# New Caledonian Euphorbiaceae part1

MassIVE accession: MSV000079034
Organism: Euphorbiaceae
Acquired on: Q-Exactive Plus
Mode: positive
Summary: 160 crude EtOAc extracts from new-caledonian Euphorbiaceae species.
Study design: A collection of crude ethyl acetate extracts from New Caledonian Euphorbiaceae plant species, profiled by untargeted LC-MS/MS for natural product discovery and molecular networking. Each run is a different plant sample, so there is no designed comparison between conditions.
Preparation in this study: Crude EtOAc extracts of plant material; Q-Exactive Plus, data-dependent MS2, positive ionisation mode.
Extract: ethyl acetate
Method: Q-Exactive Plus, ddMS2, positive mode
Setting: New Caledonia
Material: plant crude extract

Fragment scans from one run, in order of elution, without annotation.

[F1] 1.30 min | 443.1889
    443.1886 <59>
    425.1788 <14>
    386.1510 <8>
    385.1467 <100>

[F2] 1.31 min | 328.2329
    133.0860 <25>
    103.0390 <19>
    89.0601 <100>
    64.0958 <7>

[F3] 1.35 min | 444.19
    444.1914 <23>
    426.1807 <5>
    425.1769 <14>
    387.1515 <4>
    386.1501 <30>
    385.1466 <100>

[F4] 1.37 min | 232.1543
    214.1435 <25>
    132.1018 <17>
    115.0947 <4>
    115.0756 <3>
    114.0915 <100>
    101.0600 <5>
    96.0810 <5>
    69.0705 <3>
    55.0549 <6>

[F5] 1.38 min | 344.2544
    327.2263 <12>
    326.2436 <13>
    244.2015 <11>
    228.1592 <12>
    227.1752 <34>
    214.1434 <3>
    131.1178 <18>
    115.0948 <4>
    114.0914 <100>
    96.0811 <5>
    89.0601 <6>

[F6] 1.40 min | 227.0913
    209.0807 <17>
    182.0528 <6>
    181.0850 <4>
    181.0493 <100>
    167.0035 <8>
    166.0076 <3>
    165.0066 <3>
    155.0701 <38>
    140.0467 <41>
    123.0442 <11>
    114.0914 <6>
    100.1123 <3>
    96.0810 <4>
    73.0289 <44>
    63.8983 <8>
    55.0185 <4>

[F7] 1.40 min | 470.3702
    470.3699 <60>
    454.3450 <4>
    453.3437 <29>
    452.3591 <21>
    435.3324 <6>
    358.2894 <8>
    357.2859 <56>
    341.2618 <5>
    340.2589 <45>
    339.2757 <13>
    323.2513 <4>
    322.2488 <35>
    245.2056 <4>
    244.2018 <56>
    228.1795 <6>
    228.1594 <14>
    227.1752 <92>
    226.1913 <20>
    210.1687 <4>
    209.1647 <42>
    131.1179 <22>
    115.0949 <4>
    114.0915 <100>
    113.1075 <6>
    96.0811 <19>

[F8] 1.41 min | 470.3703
    470.3704 <27>
    454.3479 <11>
    453.3468 <19>
    452.3596 <14>
    358.2887 <14>
    357.2859 <31>
    341.2636 <14>
    340.2580 <29>
    339.2755 <10>
    323.2533 <12>
    322.2486 <28>
    245.2051 <9>
    244.2019 <38>
    228.1792 <18>
    228.1592 <10>
    227.1752 <72>
    226.1914 <16>
    210.1683 <9>
    209.1648 <38>
    131.1179 <20>
    115.0948 <10>
    114.0915 <100>
    113.1076 <9>
    96.0812 <23>
    69.0704 <5>

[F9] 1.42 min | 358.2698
    358.2696 <14>
    341.2422 <14>
    340.2581 <9>
    322.2496 <4>
    245.1858 <24>
    228.1592 <49>
    227.1752 <38>
    209.1647 <9>
    132.1018 <10>
    131.1177 <7>
    114.0915 <100>
    96.0811 <9>
    69.0705 <3>

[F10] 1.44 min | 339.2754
    339.2750 <100>
    322.2496 <2>
    227.1752 <12>
    226.1911 <4>
    209.1648 <6>
    131.1176 <2>
    114.0914 <30>
    113.1072 <3>
    96.0810 <12>

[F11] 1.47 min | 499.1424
    499.1418 <60>
    348.0963 <7>
    347.0943 <100>
    337.0870 <6>
    259.0788 <11>
    203.0522 <6>
    185.0421 <3>
    175.0362 <7>
    63.9909 <14>

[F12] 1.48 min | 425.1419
    293.0999 <100>
    203.0255 <68>
    131.8304 <69>
    117.1007 <65>
    61.0081 <64>

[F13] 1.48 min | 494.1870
    153.0545 <33>
    145.0495 <20>
    127.0392 <27>
    121.0281 <12>
    109.0284 <5>
    97.0287 <21>
    91.0394 <8>
    86.0320 <3>
    85.0288 <100>
    69.0340 <5>
    61.0289 <3>

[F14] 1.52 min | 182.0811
    182.0811 <89>
    177.9560 <5>
    165.0740 <4>
    164.0704 <100>
    158.9536 <3>
    155.9747 <11>
    154.0861 <28>
    153.0542 <3>
    147.0800 <5>
    137.9639 <4>
    137.0962 <3>
    137.0786 <4>
    136.0756 <84>
    135.0803 <3>
    132.9588 <4>
    126.0913 <22>
    126.0550 <31>
    125.0598 <37>
    123.0802 <3>
    119.0854 <5>
    114.9482 <3>
    113.9638 <6>
    109.0651 <7>
    108.0810 <41>
    107.0857 <8>
    102.9481 <3>
    98.0967 <4>
    97.0651 <7>
    95.0496 <7>
    86.0239 <3>
    84.9599 <5>
    83.0858 <3>
    81.0704 <22>
    79.0546 <9>
    67.0548 <8>

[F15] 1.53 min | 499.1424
    499.1392 <64>
    348.0990 <4>
    347.0942 <100>
    305.0865 <3>
    259.0784 <13>
    203.0530 <4>
    175.0370 <4>
    64.0825 <42>

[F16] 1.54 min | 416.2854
    177.1127 <4>
    133.0858 <30>
    89.0600 <100>
    63.9948 <46>

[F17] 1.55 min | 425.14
    425.1400 <100>
    417.2390 <1>
    407.1658 <2>
    294.1014 <1>
    293.0992 <10>
    284.2027 <1>
    263.1258 <1>
    259.2250 <1>
    245.1159 <1>
    179.1487 <1>
    139.9818 <1>
    125.8404 <1>
    106.0067 <1>
    102.9988 <1>
    64.0153 <10>

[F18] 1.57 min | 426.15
    397.1821 <30>
    353.2670 <13>
    328.9993 <15>
    293.1001 <100>
    265.1408 <25>
    203.0522 <27>
    184.9871 <15>
    175.1475 <19>
    133.1003 <14>

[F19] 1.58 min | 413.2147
    413.2155 <100>
    295.0229 <1>
    203.0525 <11>
    64.0097 <8>

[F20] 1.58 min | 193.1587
    193.1586 <32>
    176.1516 <7>
    175.1481 <100>
    160.1243 <3>
    151.1482 <4>
    151.1116 <3>
    149.1325 <7>
    147.1168 <18>
    137.0961 <20>
    135.1168 <32>
    134.1044 <3>
    133.1012 <58>
    133.0646 <4>
    123.1169 <6>
    123.0807 <8>
    121.1013 <11>
    119.0857 <46>
    116.9297 <4>
    109.1014 <28>
    109.0650 <4>
    107.0858 <14>
    105.0702 <15>
    95.0859 <30>
    93.0703 <7>
    88.9525 <3>
    83.0860 <6>
    83.0496 <27>
    81.0704 <13>
    69.0705 <22>
    67.0549 <5>
    64.0828 <11>
    61.0112 <5>
    57.0704 <4>
    55.0549 <15>

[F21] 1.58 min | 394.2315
    394.2312 <100>
    267.1868 <8>
    266.1837 <37>

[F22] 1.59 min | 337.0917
    337.0920 <12>
    291.0866 <10>
    273.0755 <18>
    259.0603 <21>
    257.0810 <8>
    245.0806 <18>
    243.0649 <28>
    242.0573 <11>
    233.0805 <9>
    231.0651 <50>
    229.0857 <37>
    227.0702 <13>
    221.0446 <20>
    219.0651 <63>
    217.0842 <10>
    217.0495 <27>
    215.0701 <27>
    214.0622 <21>
    213.0546 <11>
    211.0749 <7>
    207.0650 <27>
    203.0702 <28>
    200.0469 <9>
    199.0387 <11>
    197.0598 <24>
    191.0701 <100>
    189.0543 <12>
    177.0546 <82>
    176.0466 <8>
    171.0439 <11>
    169.0648 <16>
    159.0439 <8>
    151.0390 <14>
    145.0645 <7>
    131.0493 <10>
    85.0289 <12>

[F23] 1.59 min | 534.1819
    389.7368 <6>
    378.4313 <5>
    338.0954 <9>
    337.0909 <100>
    295.0815 <5>
    291.0862 <26>
    273.0750 <12>
    259.0598 <20>
    257.0803 <9>
    243.0637 <8>
    233.0815 <5>
    231.0652 <47>
    229.0865 <32>
    221.0448 <29>
    219.0652 <95>
    217.0492 <11>
    215.0705 <19>
    207.0657 <10>
    203.0708 <6>
    191.9542 <6>
    191.0703 <65>
    185.9633 <8>
    177.0544 <46>
    169.0501 <5>
    151.0390 <21>
    127.0393 <23>
    109.0292 <4>
    99.0444 <5>
    97.0288 <22>
    85.0289 <71>
    69.0341 <8>
    61.0291 <6>

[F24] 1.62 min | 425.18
    425.1796 <100>
    368.0213 <1>
    263.1255 <1>
    232.1069 <1>
    193.9446 <1>
    152.1081 <1>
    128.0622 <1>
    126.0363 <1>

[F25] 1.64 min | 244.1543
    132.1019 <16>
    115.0949 <4>
    114.0915 <100>
    113.0599 <45>
    85.0652 <71>

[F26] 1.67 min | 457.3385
    440.3122 <7>
    439.3279 <15>
    357.2853 <9>
    340.2586 <13>
    339.2740 <4>
    327.2267 <8>
    244.2017 <19>
    228.1590 <20>
    227.1751 <40>
    226.1906 <6>
    209.1647 <8>
    195.1492 <3>
    131.1177 <11>
    114.0914 <100>
    96.0810 <11>
    63.8833 <9>

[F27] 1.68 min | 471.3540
    471.3541 <50>
    454.3289 <11>
    453.3432 <35>
    435.3321 <4>
    359.2714 <8>
    358.2698 <53>
    342.2474 <5>
    341.2423 <41>
    340.2594 <26>
    322.2485 <26>
    245.1856 <48>
    229.1626 <8>
    228.1591 <79>
    227.1753 <46>
    226.1911 <9>
    210.1683 <4>
    210.1486 <5>
    209.1646 <43>
    132.1019 <10>
    115.0950 <4>
    114.0915 <100>
    113.1076 <6>
    96.0812 <24>
    69.0704 <5>

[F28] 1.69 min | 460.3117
    416.0656 <4>
    378.2334 <4>
    205.0470 <4>
    133.0857 <32>
    114.0914 <5>
    90.0632 <3>
    89.0600 <100>
    87.0442 <4>

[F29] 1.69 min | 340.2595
    340.2587 <57>
    322.2489 <30>
    228.1596 <14>
    227.1750 <50>
    226.1911 <10>
    224.8971 <4>
    210.1676 <4>
    209.1648 <100>
    208.8833 <3>
    115.0755 <3>
    114.0915 <81>
    113.1074 <27>
    97.0651 <4>
    96.0811 <66>
    69.0704 <11>
    63.8940 <26>
    63.8903 <11>

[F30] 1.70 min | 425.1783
    425.1781 <100>
    263.1260 <6>
    202.0446 <1>
    201.0367 <1>
    163.0729 <13>
    113.0208 <1>
    83.0108 <1>
    68.9033 <1>
    63.9828 <9>
